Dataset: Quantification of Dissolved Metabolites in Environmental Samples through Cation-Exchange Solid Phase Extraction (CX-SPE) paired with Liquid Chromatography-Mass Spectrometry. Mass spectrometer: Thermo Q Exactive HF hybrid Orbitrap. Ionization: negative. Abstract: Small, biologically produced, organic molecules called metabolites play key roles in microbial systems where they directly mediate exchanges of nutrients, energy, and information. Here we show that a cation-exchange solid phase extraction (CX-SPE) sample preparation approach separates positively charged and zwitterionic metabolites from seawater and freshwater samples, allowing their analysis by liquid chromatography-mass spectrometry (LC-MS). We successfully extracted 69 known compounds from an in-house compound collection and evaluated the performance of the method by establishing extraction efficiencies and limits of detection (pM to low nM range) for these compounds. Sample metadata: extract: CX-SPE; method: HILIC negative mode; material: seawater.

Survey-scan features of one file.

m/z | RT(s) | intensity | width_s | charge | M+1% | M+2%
173.035 | 791 | 3.7e4 | 92 | - | - | -
92.927 | 792 | 4.1e4 | 84 | - | - | -
125.899 | 795 | 7.6e4 | 8 | - | - | -
138.941 | 796 | 4.1e4 | 89 | - | - | -
182.931 | 796 | 3.8e4 | 33 | - | - | -
204.913 | 799 | 9.6e4 | 108 | - | - | -
114.935 | 799 | 8.9e4 | 8 | - | - | -
166.022 | 799 | 8.6e4 | 21 | - | - | -
115.050 | 799 | 3.7e4 | 17 | - | - | -
61.996 | 800 | 2.5e5 | 20 | - | - | -
115.003 | 801 | 1.6e5 | 35 | - | - | -
154.061 | 801 | 4.3e4 | 28 | - | - | -
268.925 | 802 | 1.0e5 | 96 | - | - | -
244.906 | 802 | 1.0e5 | 100 | - | - | -
178.934 | 802 | 3.9e4 | 116 | - | - | -
197.083 | 802 | 3.8e4 | 13 | - | - | -
181.014 | 803 | 4.5e4 | 11 | - | - | -
125.899 | 804 | 7.7e4 | 10 | - | - | -
115.029 | 804 | 5.0e4 | 14 | - | - | -
155.036 | 804 | 4.3e4 | 9 | - | - | -
93.017 | 804 | 3.6e4 | 56 | - | - | -
232.084 | 805 | 4.0e4 | 36 | - | - | -
185.046 | 805 | 4.0e4 | 40 | - | - | -
61.027 | 806 | 5.9e4 | 33 | - | - | -
310.903 | 807 | 4.2e4 | 53 | - | - | -
180.077 | 807 | 4.0e4 | 31 | - | - | -
114.935 | 808 | 1.1e5 | 17 | - | - | -
157.011 | 809 | 4.2e4 | 29 | - | - | -
125.899 | 812 | 6.8e4 | 12 | - | - | -
61.001 | 813 | 2.2e5 | 7 | - | - | -
139.006 | 813 | 1.4e5 | 85 | - | - | -
89.023 | 814 | 6.1e4 | 45 | - | - | -
96.987 | 815 | 4.1e4 | 104 | - | - | -
234.922 | 815 | 3.5e4 | 21 | - | - | -
152.986 | 816 | 7.8e4 | 22 | - | - | -
61.996 | 816 | 2.6e5 | 6 | - | - | -
350.871 | 816 | 6.5e4 | 101 | - | - | -
139.937 | 816 | 4.4e4 | 56 | - | - | -
226.994 | 816 | 4.1e4 | 13 | - | - | -
227.093 | 816 | 4.1e4 | 16 | - | - | -
417.976 | 816 | 4.0e4 | 45 | - | - | -
61.001 | 817 | 2.7e5 | 5 | - | - | -
137.940 | 818 | 2.3e5 | 153 | - | - | -
166.957 | 818 | 1.8e5 | 211 | - | - | -
237.090 | 818 | 4.4e4 | 29 | - | - | -
256.086 | 818 | 3.6e4 | 61 | - | - | -
125.899 | 820 | 7.0e4 | 9 | - | - | -
101.980 | 820 | 5.8e4 | 107 | - | - | -
180.926 | 820 | 5.2e4 | 98 | - | - | -
176.057 | 820 | 4.1e4 | 24 | - | - | -
320.896 | 820 | 4.0e4 | 23 | - | - | -
99.008 | 820 | 3.6e4 | 72 | - | - | -
114.935 | 821 | 9.6e4 | 5 | - | - | -
286.891 | 821 | 5.1e4 | 53 | - | - | -
246.898 | 821 | 4.9e4 | 83 | - | - | -
215.002 | 821 | 4.5e4 | 9 | - | - | -
148.952 | 822 | 9.8e4 | 247 | - | - | -
440.861 | 822 | 7.3e4 | 37 | - | - | -
506.833 | 822 | 4.4e4 | 45 | - | - | -
144.975 | 824 | 1.6e5 | 260 | - | - | -
166.062 | 824 | 7.2e4 | 9 | - | - | -
199.074 | 824 | 5.5e4 | 33 | - | - | -
61.027 | 824 | 4.9e4 | 11 | - | - | -
211.074 | 824 | 4.8e4 | 44 | - | - | -
92.032 | 824 | 4.6e4 | 46 | - | - | -
141.066 | 824 | 3.9e4 | 72 | - | - | -
168.077 | 824 | 3.8e4 | 16 | - | - | -
370.864 | 825 | 3.6e4 | 16 | - | - | -
281.052 | 827 | 6.2e4 | 23 | - | - | -
109.941 | 827 | 5.1e4 | 27 | - | - | -
99.988 | 827 | 4.9e4 | 9 | - | - | -
347.887 | 827 | 4.4e4 | 41 | - | - | -
118.941 | 828 | 1.1e5 | 39 | - | - | -
116.959 | 828 | 6.5e4 | 60 | - | - | -
122.035 | 829 | 2.7e5 | 4 | - | - | -
116.928 | 829 | 1.2e5 | 60 | - | - | -
114.935 | 830 | 9.0e4 | 4 | - | - | -
192.077 | 830 | 3.6e4 | 16 | - | - | -
334.897 | 832 | 2.4e5 | 98 | - | - | -
138.977 | 832 | 3.7e4 | 13 | - | - | -
234.922 | 832 | 3.7e4 | 33 | - | - | -
170.028 | 833 | 3.5e4 | 8 | - | - | -
110.939 | 834 | 7.3e4 | 40 | - | - | -
416.843 | 834 | 5.8e4 | 17 | - | - | -
348.870 | 834 | 5.4e4 | 11 | - | - | -
157.011 | 834 | 5.2e4 | 43 | - | - | -
90.009 | 835 | 2.8e5 | 9 | - | - | -
61.996 | 835 | 2.4e5 | 6 | - | - | -
172.062 | 835 | 2.0e5 | 4 | - | - | -
138.067 | 835 | 2.0e5 | 23 | - | - | -
116.024 | 835 | 1.8e5 | 4 | - | - | -
119.024 | 835 | 1.6e5 | 8 | - | - | -
225.089 | 835 | 9.8e4 | 8 | - | - | -
188.057 | 835 | 9.6e4 | 6 | - | - | -
108.039 | 835 | 9.5e4 | 29 | - | - | -
119.061 | 835 | 9.2e4 | 13 | - | - | -
203.093 | 835 | 8.8e4 | 12 | - | - | -
160.062 | 835 | 8.6e4 | 7 | - | - | -
166.062 | 835 | 8.6e4 | 10 | - | - | -
178.062 | 835 | 8.3e4 | 16 | - | - | -
199.062 | 835 | 7.4e4 | 9 | - | - | -
142.040 | 835 | 7.3e4 | 20 | - | - | -
155.035 | 835 | 6.9e4 | 8 | - | - | -
255.100 | 835 | 5.6e4 | 14 | - | - | -
215.093 | 835 | 5.4e4 | 7 | - | - | -
115.014 | 835 | 5.2e4 | 34 | - | - | -
149.054 | 835 | 5.1e4 | 10 | - | - | -
126.030 | 835 | 4.9e4 | 58 | - | - | -
226.073 | 835 | 4.8e4 | 36 | - | - | -
172.051 | 835 | 4.7e4 | 29 | - | - | -
180.077 | 835 | 4.6e4 | 8 | - | - | -
229.084 | 835 | 4.4e4 | 52 | - | - | -
224.094 | 835 | 4.1e4 | 43 | - | - | -
153.030 | 835 | 4.0e4 | 17 | - | - | -
207.088 | 835 | 3.9e4 | 8 | - | - | -
134.972 | 835 | 3.9e4 | 51 | - | - | -
135.019 | 835 | 3.6e4 | 34 | - | - | -
141.000 | 836 | 1.2e5 | 40 | - | - | -
339.201 | 836 | 3.8e4 | 91 | - | - | -
61.010 | 836 | 3.5e4 | 7 | - | - | -
136.942 | 837 | 1.2e5 | 37 | - | - | -
158.035 | 838 | 4.9e4 | 33 | - | - | -
187.098 | 838 | 4.3e4 | 18 | - | - | -
125.899 | 839 | 8.2e4 | 41 | - | - | -
176.046 | 839 | 4.6e4 | 43 | - | - | -
61.004 | 839 | 4.2e4 | 6 | - | - | -
219.088 | 839 | 3.6e4 | 10 | - | - | -
84.990 | 840 | 3.9e4 | 18 | - | - | -
400.869 | 844 | 1.6e5 | 94 | - | - | -
185.046 | 844 | 4.1e4 | 40 | - | - | -
123.901 | 845 | 1.8e5 | 222 | - | - | -
107.024 | 845 | 1.4e5 | 4 | - | - | -
114.935 | 845 | 1.0e5 | 15 | - | - | -
101.023 | 845 | 6.5e4 | 14 | - | - | -
212.132 | 845 | 6.1e4 | 38 | - | - | -
222.915 | 845 | 4.4e4 | 59 | - | - | -
61.116 | 846 | 7.2e4 | 5 | - | - | -
61.027 | 847 | 5.8e4 | 28 | - | - | -
61.116 | 848 | 1.1e5 | 4 | - | - | -
117.020 | 849 | 5.8e4 | 17 | - | - | -
154.062 | 849 | 4.5e4 | 20 | - | - | -
177.041 | 850 | 3.6e4 | 19 | - | - | -
99.988 | 851 | 2.3e5 | 4 | - | - | -
166.062 | 853 | 7.7e4 | 18 | - | - | -
227.083 | 853 | 5.4e4 | 30 | - | - | -
94.040 | 853 | 4.9e4 | 21 | - | - | -
79.029 | 853 | 4.6e4 | 56 | - | - | -
207.088 | 853 | 3.8e4 | 7 | - | - | -
61.017 | 854 | 8.4e4 | 9 | - | - | -
114.935 | 855 | 8.9e4 | 8 | - | - | -
124.000 | 855 | 4.1e4 | 8 | - | - | -
95.013 | 856 | 4.3e4 | 16 | - | - | -
222.968 | 857 | 1.8e5 | 12 | - | - | -
328.933 | 857 | 8.8e4 | 11 | - | - | -
100.986 | 857 | 6.2e4 | 12 | - | - | -
61.027 | 857 | 5.8e4 | 16 | - | - | -
160.949 | 857 | 4.1e4 | 16 | - | - | -
158.975 | 857 | 3.5e4 | 7 | - | - | -
434.897 | 857 | 3.5e4 | 10 | - | - | -
262.961 | 858 | 1.2e5 | 11 | - | - | -
171.983 | 858 | 7.1e4 | 11 | - | - | -
100.490 | 859 | 1.3e5 | 9 | - | - | -
368.926 | 859 | 5.0e4 | 14 | - | - | -
364.901 | 859 | 3.9e4 | 9 | - | - | -
220.976 | 859 | 3.5e4 | 13 | - | - | -
118.941 | 860 | 1.8e5 | 24 | - | - | -
212.131 | 860 | 6.0e4 | 10 | - | - | -
374.952 | 860 | 4.6e4 | 18 | - | - | -
149.008 | 861 | 1.8e5 | 32 | - | - | -
118.998 | 861 | 1.0e5 | 29 | - | - | -
114.935 | 861 | 8.3e4 | 7 | - | - | -
232.084 | 861 | 4.2e4 | 23 | - | - | -
158.016 | 861 | 3.6e4 | 29 | - | - | -
61.116 | 862 | 1.6e5 | 9 | - | - | -
107.986 | 867 | 5.3e4 | 13 | - | - | -
204.497 | 869 | 7.2e4 | 9 | - | - | -
212.018 | 870 | 7.3e4 | 39 | - | - | -
114.935 | 871 | 8.6e4 | 9 | - | - | -
132.039 | 871 | 4.3e4 | 13 | - | - | -
216.981 | 871 | 4.2e4 | 10 | - | - | -
93.020 | 871 | 4.0e4 | 18 | - | - | -
210.059 | 872 | 1.9e5 | 33 | 1 | 18 | -
93.034 | 872 | 1.9e5 | 45 | - | - | -
141.000 | 872 | 1.5e5 | 44 | - | - | -
61.005 | 872 | 4.7e4 | 14 | - | - | -
158.016 | 872 | 3.7e4 | 15 | - | - | -
256.927 | 873 | 5.7e4 | 16 | - | - | -
203.057 | 873 | 4.0e4 | 41 | - | - | -
113.023 | 873 | 3.6e4 | 20 | - | - | -
216.934 | 875 | 5.9e4 | 16 | - | - | -
110.969 | 876 | 5.8e4 | 9 | - | - | -
103.003 | 876 | 3.6e4 | 10 | - | - | -
65.997 | 877 | 2.1e5 | 15 | - | - | -
69.008 | 877 | 1.4e5 | 9 | - | - | -
111.019 | 877 | 1.4e5 | 24 | - | - | -
173.046 | 877 | 1.3e5 | 13 | - | - | -
158.046 | 877 | 1.0e5 | 10 | - | - | -
228.089 | 877 | 9.7e4 | 19 | - | - | -
135.067 | 877 | 9.7e4 | 18 | - | - | -
330.871 | 877 | 9.2e4 | 18 | - | - | -
